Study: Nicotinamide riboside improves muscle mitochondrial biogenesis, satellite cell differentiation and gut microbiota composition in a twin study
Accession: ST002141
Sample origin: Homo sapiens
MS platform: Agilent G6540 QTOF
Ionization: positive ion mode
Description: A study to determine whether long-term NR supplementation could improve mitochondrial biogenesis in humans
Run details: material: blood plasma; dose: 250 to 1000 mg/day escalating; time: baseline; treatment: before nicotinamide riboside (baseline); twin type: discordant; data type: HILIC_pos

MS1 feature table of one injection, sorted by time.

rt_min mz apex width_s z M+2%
5.83 180.087 1.2e3 6 - -
5.83 752.505 6.8e2 3 - -
5.83 203.103 6.7e2 4 - -
5.83 435.327 4.9e2 4 - -
5.83 276.195 4.5e2 9 - -
5.84 161.092 2.0e3 2 - -
5.84 427.390 1.1e3 4 - -
5.84 138.058 6.5e2 6 - -
5.84 565.566 5.8e2 4 - -
5.84 178.124 4.4e2 5 - -
5.84 644.497 4.3e2 16 - -
5.85 86.060 2.2e3 2 - -
5.85 211.106 1.3e3 2 - -
5.85 226.182 6.2e2 2 - -
5.85 406.104 5.9e2 3 - -
5.85 707.491 5.5e2 22 - -
5.85 203.064 5.0e2 10 - -
5.85 57.033 4.0e2 6 - -
5.87 245.948 1.3e3 2 - -
5.87 110.027 1.1e3 2 - -
5.87 541.453 4.0e2 6 - -
5.87 166.120 4.0e2 7 - -
5.87 351.331 4.0e2 13 - -
5.89 453.345 3.8e2 7 - -
5.90 198.087 1.4e3 2 - -
5.90 132.102 1.2e3 27 - -
5.90 312.326 5.6e2 9 - -
5.90 409.371 4.6e2 5 - -
5.90 209.138 3.9e2 5 - -
5.91 173.030 7.7e2 2 - -
5.91 188.103 7.2e2 2 - -
5.91 148.110 4.1e2 16 - -
5.91 59.060 4.1e2 10 - -
5.92 165.112 5.1e2 7 - -
5.93 150.115 7.2e2 6 - -
5.93 80.947 4.5e2 9 - -
5.93 146.080 4.2e2 18 - -
5.93 361.019 3.8e2 24 - -
5.94 310.311 1.9e3 42 - -
5.94 923.010 5.0e2 26 - -
5.94 513.418 3.9e2 41 - -
5.95 288.289 1.5e3 46 - -
5.95 148.097 7.9e2 2 - -
5.95 282.280 4.1e2 7 - -
5.96 330.237 6.7e2 3 - -
5.96 199.129 6.0e2 7 - -
5.96 312.362 4.6e2 5 - -
5.96 111.055 4.4e2 23 - -
5.97 169.096 4.3e2 9 - -
5.98 614.488 9.0e2 9 - -
5.98 537.535 7.3e2 23 - -
5.98 483.408 6.8e2 53 - -
5.98 114.066 4.9e2 10 - -
5.98 413.267 4.3e2 12 - -
5.99 164.029 1.9e3 3 - -
5.99 380.337 1.1e3 44 - -
5.99 336.317 7.6e2 7 - -
5.99 129.102 6.7e2 11 - -
5.99 189.086 6.5e2 12 - -
5.99 114.054 6.1e2 16 - -
5.99 203.111 5.5e2 4 - -
5.99 229.198 4.6e2 15 - -
5.99 628.500 4.0e2 20 - -
6.00 171.076 1.7e3 12 - -
6.00 56.049 1.6e3 3 - -
6.00 198.160 1.0e3 6 - -
6.00 133.076 5.0e2 8 - -
6.00 428.336 4.8e2 13 - -
6.00 372.344 4.1e2 4 - -
6.01 556.441 9.6e2 52 - -
6.01 210.161 5.2e2 14 - -
6.01 145.096 4.8e2 6 - -
6.01 139.050 4.2e2 7 - -
6.01 105.042 3.9e2 17 - -
6.02 141.102 4.5e2 17 - -
6.03 197.089 2.1e3 3 - -
6.03 203.114 1.5e3 3 - -
6.03 150.112 7.4e2 13 - -
6.03 664.457 6.4e2 26 - -
6.03 155.082 5.8e2 18 - -
6.03 391.342 3.9e2 16 - -
6.03 541.446 3.9e2 7 - -
6.04 468.389 1.4e3 36 1 -
6.04 251.186 5.0e2 13 - -
6.05 64.016 1.7e3 29 - -
6.05 184.072 1.4e3 3 - -
6.05 614.483 1.1e3 65 - -
6.05 439.380 8.2e2 16 - -
6.05 377.327 6.5e2 10 - -
6.05 237.232 5.1e2 7 - -
6.06 226.159 9.9e2 7 - -
6.06 209.136 5.3e2 9 - -
6.06 644.493 4.5e2 10 - -
6.07 162.114 6.8e2 9 - -
6.07 262.129 6.0e2 4 - -
6.08 276.195 7.9e2 6 - -
6.08 272.233 5.9e2 21 - -
6.08 214.180 4.9e2 4 - -
6.08 162.125 4.5e2 4 - -
6.09 136.111 7.3e2 6 - -
